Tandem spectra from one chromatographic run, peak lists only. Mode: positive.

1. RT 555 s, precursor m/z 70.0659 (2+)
very strong [> 50 %]:
70.066
weak [≤ 4 %]:
68.050

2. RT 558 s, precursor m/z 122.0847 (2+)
very strong [> 50 %]:
75.076
strong [15–50 %]:
122.085

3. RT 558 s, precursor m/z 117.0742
very strong [> 50 %]:
71.069
strong [15–50 %]:
70.066,117.075

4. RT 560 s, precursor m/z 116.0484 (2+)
very strong [> 50 %]:
70.066

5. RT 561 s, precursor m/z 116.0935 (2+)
very strong [> 50 %]:
70.066

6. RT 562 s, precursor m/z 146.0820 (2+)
very strong [> 50 %]:
55.055,101.060
strong [15–50 %]:
59.050,83.050,84.081,128.107
weak [≤ 4 %]:
100.076

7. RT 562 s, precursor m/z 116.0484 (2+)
very strong [> 50 %]:
70.066

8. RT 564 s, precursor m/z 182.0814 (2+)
very strong [> 50 %]:
109.076,136.076,165.055
strong [15–50 %]:
91.055,95.050,95.061,119.050,123.044,136.087
medium [4–15 %]:
147.044

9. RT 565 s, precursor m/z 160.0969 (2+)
very strong [> 50 %]:
160.097
strong [15–50 %]:
96.081,142.086
medium [4–15 %]:
55.055,79.055,80.050,81.034,100.076,114.092,124.076

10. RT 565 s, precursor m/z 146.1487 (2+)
very strong [> 50 %]:
55.055,101.060
strong [15–50 %]:
83.050,84.081,128.107
medium [4–15 %]:
59.050

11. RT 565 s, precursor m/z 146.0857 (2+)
very strong [> 50 %]:
55.055,101.060
strong [15–50 %]:
83.050,84.081,128.107
medium [4–15 %]:
59.050

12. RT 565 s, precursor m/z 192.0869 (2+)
very strong [> 50 %]:
146.081
strong [15–50 %]:
98.078,100.076,128.071,145.100,174.085,192.087
medium [4–15 %]:
56.050,82.066,102.055

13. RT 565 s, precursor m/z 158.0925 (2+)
very strong [> 50 %]:
158.093
strong [15–50 %]:
70.066,112.087
weak [≤ 4 %]:
71.069,85.077,95.061,115.087,116.071,117.074,141.066

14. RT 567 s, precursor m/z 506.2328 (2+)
very strong [> 50 %]:
506.234
strong [15–50 %]:
116.071,279.134,307.129,422.192,488.224
medium [4–15 %]:
70.066,150.091,309.144,470.215

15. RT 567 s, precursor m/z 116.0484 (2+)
very strong [> 50 %]:
70.066

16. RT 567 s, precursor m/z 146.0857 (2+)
very strong [> 50 %]:
55.055,101.060
strong [15–50 %]:
83.050,84.081,128.107
medium [4–15 %]:
59.050

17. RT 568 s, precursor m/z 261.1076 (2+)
very strong [> 50 %]:
144.066
strong [15–50 %]:
86.097
medium [4–15 %]:
56.050,98.061,102.055,261.107
weak [≤ 4 %]:
70.066,148.060,171.076,217.082

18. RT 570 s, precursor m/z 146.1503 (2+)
very strong [> 50 %]:
55.055,101.060
strong [15–50 %]:
59.050,83.050,84.081,128.107
medium [4–15 %]:
100.113

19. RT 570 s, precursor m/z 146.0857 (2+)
very strong [> 50 %]:
101.060
strong [15–50 %]:
55.055,83.050,84.081,128.107
medium [4–15 %]:
59.050

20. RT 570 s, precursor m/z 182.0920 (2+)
very strong [> 50 %]:
136.076,165.055
strong [15–50 %]:
91.055,95.050,119.050,123.044,147.044,182.095
medium [4–15 %]:
95.061,109.076

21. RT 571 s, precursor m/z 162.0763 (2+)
very strong [> 50 %]:
70.066,116.071
strong [15–50 %]:
55.055,102.092
medium [4–15 %]:
73.066,84.082,90.055,98.061,126.055,162.078

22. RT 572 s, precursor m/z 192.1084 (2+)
very strong [> 50 %]:
145.100,146.081,174.087
strong [15–50 %]:
98.078,100.076,101.070,127.076,128.071,130.068
medium [4–15 %]:
102.056

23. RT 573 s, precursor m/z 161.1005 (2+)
very strong [> 50 %]:
161.100
strong [15–50 %]:
97.085,143.090
medium [4–15 %]:
55.055,56.058,96.081,115.095,125.079
weak [≤ 4 %]:
80.058,108.053

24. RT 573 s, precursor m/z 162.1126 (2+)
very strong [> 50 %]:
70.066,116.071,162.113
strong [15–50 %]:
55.055,102.092
medium [4–15 %]:
73.066,84.081,90.056,98.061,126.055

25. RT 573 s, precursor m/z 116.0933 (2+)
very strong [> 50 %]:
70.066

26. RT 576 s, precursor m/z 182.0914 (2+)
very strong [> 50 %]:
136.076,165.055
strong [15–50 %]:
91.055,95.050,119.049,123.044,182.095
medium [4–15 %]:
95.060,109.076,147.044

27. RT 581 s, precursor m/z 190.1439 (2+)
very strong [> 50 %]:
190.144
medium [4–15 %]:
60.082,67.055,85.065,144.138
weak [≤ 4 %]:
57.071,58.066,85.029,113.079,127.095

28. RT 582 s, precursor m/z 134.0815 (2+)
very strong [> 50 %]:
88.076
strong [15–50 %]:
70.066,134.081
medium [4–15 %]:
116.071
weak [≤ 4 %]:
81.139,84.965

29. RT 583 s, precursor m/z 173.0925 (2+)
very strong [> 50 %]:
70.066,116.071,173.092
medium [4–15 %]:
86.097,127.086
weak [≤ 4 %]:
78.507,85.637,107.877,127.051,156.066

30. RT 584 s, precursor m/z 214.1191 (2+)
very strong [> 50 %]:
84.081,168.113
strong [15–50 %]:
214.119
medium [4–15 %]:
56.050,108.044,196.060
weak [≤ 4 %]:
58.066,79.049,97.040,170.129

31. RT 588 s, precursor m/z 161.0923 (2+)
very strong [> 50 %]:
55.055,56.050,56.058,60.082,61.085,101.060,102.063
strong [15–50 %]:
97.085,143.091,144.066

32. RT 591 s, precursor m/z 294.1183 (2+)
very strong [> 50 %]:
294.118
strong [15–50 %]:
276.108
medium [4–15 %]:
60.045,69.034,81.034,84.081,153.055,230.102,234.098,252.108

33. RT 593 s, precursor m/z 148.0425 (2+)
very strong [> 50 %]:
74.007,89.049,112.076,120.012,130.086,148.043
strong [15–50 %]:
60.082,82.066,88.048,94.066

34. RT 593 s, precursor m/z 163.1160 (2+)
very strong [> 50 %]:
163.116
strong [15–50 %]:
74.061,102.055,120.066
medium [4–15 %]:
56.050,60.081,61.085,86.032,103.040,104.043

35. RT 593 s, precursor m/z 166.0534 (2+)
very strong [> 50 %]:
74.024
strong [15–50 %]:
56.050,75.027,102.055,149.027,166.053
medium [4–15 %]:
120.081
weak [≤ 4 %]:
74.061

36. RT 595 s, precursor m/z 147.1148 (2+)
very strong [> 50 %]:
60.082,87.045,88.048
strong [15–50 %]:
61.085

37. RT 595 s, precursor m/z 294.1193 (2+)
very strong [> 50 %]:
294.118
strong [15–50 %]:
276.108
medium [4–15 %]:
60.045,69.034,81.034,153.055,230.102,234.097,248.113,252.108

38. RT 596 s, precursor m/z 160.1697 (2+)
very strong [> 50 %]:
55.055,60.082,101.060
strong [15–50 %]:
83.050
medium [4–15 %]:
59.050,96.081,142.086

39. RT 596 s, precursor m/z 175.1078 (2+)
very strong [> 50 %]:
70.066,112.076
strong [15–50 %]:
175.108
medium [4–15 %]:
116.071,129.075,129.102,158.081
weak [≤ 4 %]:
98.060,115.087,157.097

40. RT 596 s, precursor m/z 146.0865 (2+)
very strong [> 50 %]:
60.082,87.045

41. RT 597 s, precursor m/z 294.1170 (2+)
very strong [> 50 %]:
294.118
strong [15–50 %]:
276.108
medium [4–15 %]:
60.045,69.034,81.034,153.055,230.103,234.098,248.113,252.108

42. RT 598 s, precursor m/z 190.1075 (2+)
very strong [> 50 %]:
126.092,190.106
strong [15–50 %]:
55.055,90.056,98.097,101.060,144.102
medium [4–15 %]:
59.050,60.082,154.087

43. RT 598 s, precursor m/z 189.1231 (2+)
very strong [> 50 %]:
70.066,112.076,189.123
strong [15–50 %]:
84.081,126.092,129.102,172.097
medium [4–15 %]:
130.087,143.118
weak [≤ 4 %]:
67.055

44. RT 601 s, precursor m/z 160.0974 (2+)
very strong [> 50 %]:
55.055,60.082,101.060
strong [15–50 %]:
59.050,83.050
medium [4–15 %]:
58.066,96.081,142.087,160.098

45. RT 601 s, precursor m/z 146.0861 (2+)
very strong [> 50 %]:
60.082,87.045

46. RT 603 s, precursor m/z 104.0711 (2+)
very strong [> 50 %]:
58.066
medium [4–15 %]:
104.071
weak [≤ 4 %]:
86.061

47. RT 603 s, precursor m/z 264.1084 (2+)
very strong [> 50 %]:
204.087,264.108
strong [15–50 %]:
186.076,222.097,246.097
medium [4–15 %]:
69.034,96.045,100.040,168.066,228.087

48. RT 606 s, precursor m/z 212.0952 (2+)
very strong [> 50 %]:
212.095
medium [4–15 %]:
58.066
weak [≤ 4 %]:
59.050,70.066,72.082,88.076,90.092,123.011,166.054,168.069

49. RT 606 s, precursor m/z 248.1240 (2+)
very strong [> 50 %]:
248.124
strong [15–50 %]:
71.050
medium [4–15 %]:
90.056,134.081,202.119
weak [≤ 4 %]:
70.066,85.029,117.056,159.078,230.103

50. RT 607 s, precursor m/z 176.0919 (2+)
very strong [> 50 %]:
176.092
strong [15–50 %]:
84.081,130.086,158.081
medium [4–15 %]:
112.040,112.076,113.080,140.071
weak [≤ 4 %]:
70.066,85.029

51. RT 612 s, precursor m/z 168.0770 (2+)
very strong [> 50 %]:
95.061,168.077
medium [4–15 %]:
124.087
weak [≤ 4 %]:
68.050,74.024

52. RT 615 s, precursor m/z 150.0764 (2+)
very strong [> 50 %]:
104.071,150.076
strong [15–50 %]:
56.050,86.061,132.066
medium [4–15 %]:
58.066,61.012,72.045,74.061,133.032

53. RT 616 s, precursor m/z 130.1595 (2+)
very strong [> 50 %]:
130.159
strong [15–50 %]:
74.097,84.081
medium [4–15 %]:
57.071,84.045
weak [≤ 4 %]:
75.146,78.504,78.546,81.972,107.872

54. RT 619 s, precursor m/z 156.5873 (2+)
very strong [> 50 %]:
241.129
strong [15–50 %]:
109.077,121.069,124.087,126.103,170.092
medium [4–15 %]:
96.069,112.556,153.066,300.318

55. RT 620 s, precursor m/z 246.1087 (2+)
very strong [> 50 %]:
246.109
medium [4–15 %]:
72.082,84.081,90.056,129.102,132.077,147.113,186.087
weak [≤ 4 %]:
130.087,228.099

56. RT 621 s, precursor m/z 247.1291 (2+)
very strong [> 50 %]:
72.082
strong [15–50 %]:
84.045,118.086,148.061,183.113,229.119
medium [4–15 %]:
55.055,56.050,84.082,201.123

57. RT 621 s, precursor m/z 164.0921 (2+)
very strong [> 50 %]:
118.087,164.092
strong [15–50 %]:
56.050,146.081
medium [4–15 %]:
70.066,74.061,100.025,100.076,102.056,104.071

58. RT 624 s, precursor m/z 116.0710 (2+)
very strong [> 50 %]:
70.066
strong [15–50 %]:
116.071

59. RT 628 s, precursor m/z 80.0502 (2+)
very strong [> 50 %]:
80.050
weak [≤ 4 %]:
53.039

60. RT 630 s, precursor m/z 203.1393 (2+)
very strong [> 50 %]:
84.081,130.086,203.139
medium [4–15 %]:
56.050,129.102,140.107,147.113
weak [≤ 4 %]:
67.055,185.129,186.112

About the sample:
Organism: Homo sapiens
Acquired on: Thermo Q Exactive HF hybrid Orbitrap
Study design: Global polar stool metabolomics in children at high risk of peanut allergy, comparing those who developed peanut allergy with those who stayed tolerant. Stool was sampled in infancy and again in mid-childhood from the same children.
Time: infancy
Material: feces
Clinical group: not peanut allergic (tolerant)
Sample: chromatography: HILIC; SeQuant ZIC-pHILIC (150 x 2.1 mm,5um); allergic infant: Tolerant infant
Project: Stool global metabolite levels in peanut allergy (Part 2)
